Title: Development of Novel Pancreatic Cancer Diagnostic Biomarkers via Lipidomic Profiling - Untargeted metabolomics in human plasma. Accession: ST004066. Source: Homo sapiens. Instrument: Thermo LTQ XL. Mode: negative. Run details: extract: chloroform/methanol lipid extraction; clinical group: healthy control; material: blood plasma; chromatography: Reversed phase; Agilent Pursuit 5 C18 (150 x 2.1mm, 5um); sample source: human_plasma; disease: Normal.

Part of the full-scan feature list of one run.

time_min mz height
2.64 281.1 5.2e5
2.66 265.1 1.4e5
2.67 233.1 1.5e5
2.71 91.0 1.1e6
2.71 113.0 1.0e6
2.71 233.2 1.9e5
2.71 297.2 7.6e4
2.72 175.0 2.4e5
2.72 170.9 1.0e5
2.72 242.9 9.1e4
2.72 238.9 8.1e4
2.76 169.0 5.4e4
2.83 215.2 1.1e5
2.91 91.0 7.1e5
2.91 395.2 1.4e5
2.91 405.2 1.2e5
2.94 239.1 2.9e5
2.94 293.2 9.9e4
2.99 311.2 3.6e5
2.99 181.0 1.6e5
2.99 201.1 9.0e4
3.07 91.0 7.5e5
3.12 391.3 5.9e6
3.12 427.3 1.8e6
3.12 429.3 5.7e5
3.12 454.3 1.8e5
3.13 459.3 2.9e5
3.13 449.3 2.6e5
3.18 395.2 2.9e5
3.18 405.2 1.3e5
3.18 397.2 9.7e4
3.19 293.2 1.4e5
3.21 241.2 1.4e5
3.22 325.2 3.1e5
3.22 295.2 2.3e5
3.23 250.1 8.1e5
3.33 343.2 4.5e5
3.33 317.2 2.2e5
3.33 249.0 9.5e4
3.34 315.1 1.1e5
3.35 313.1 3.1e5
3.35 277.2 9.4e4
3.36 323.2 4.0e5
3.38 229.2 1.2e5
3.42 297.2 1.2e5
3.44 339.2 3.3e5
3.44 345.2 8.1e4
3.49 243.2 1.9e5
3.52 449.3 7.8e4
3.53 257.2 2.2e5
3.54 512.3 2.7e5
3.55 586.3 2.6e5
3.57 562.3 8.3e4
3.61 319.2 4.9e5
3.65 317.2 1.6e5
3.66 378.2 1.2e5
3.70 538.3 3.8e5
3.70 269.2 9.3e4
3.71 473.3 6.0e5
3.72 341.2 3.0e5
3.76 249.1 3.7e5
3.77 271.2 2.1e5
3.79 612.3 1.9e5
3.80 524.3 2.1e5
3.81 588.3 2.3e5
3.84 500.3 1.6e5
3.84 295.2 9.4e4
3.86 564.3 1.1e6
3.87 476.3 2.1e5
3.87 554.3 9.8e4
3.87 159.1 6.4e4
3.92 187.1 1.1e5
3.95 299.3 3.0e5
3.95 285.2 2.9e5
3.95 379.2 2.1e5
3.95 173.1 1.7e5
3.95 201.1 9.9e4
3.95 215.2 8.0e4
3.95 311.3 7.6e4
4.01 145.1 6.2e4
4.02 566.3 7.4e4
4.03 530.3 1.5e5
4.06 540.3 2.9e6
4.06 480.3 4.0e4
4.08 452.3 1.8e5
4.08 532.3 4.8e4
4.14 297.2 2.8e5
4.15 566.3 8.3e5
4.15 313.3 2.7e5
4.15 257.2 9.7e4
4.15 229.2 9.6e4
4.15 478.3 9.2e4
4.16 215.2 7.0e4
4.18 301.2 6.4e5
4.20 389.2 1.4e5
4.21 271.2 1.2e6
4.23 277.2 1.8e5
4.26 181.0 8.4e4
4.27 436.3 1.8e5
4.27 524.3 9.4e4
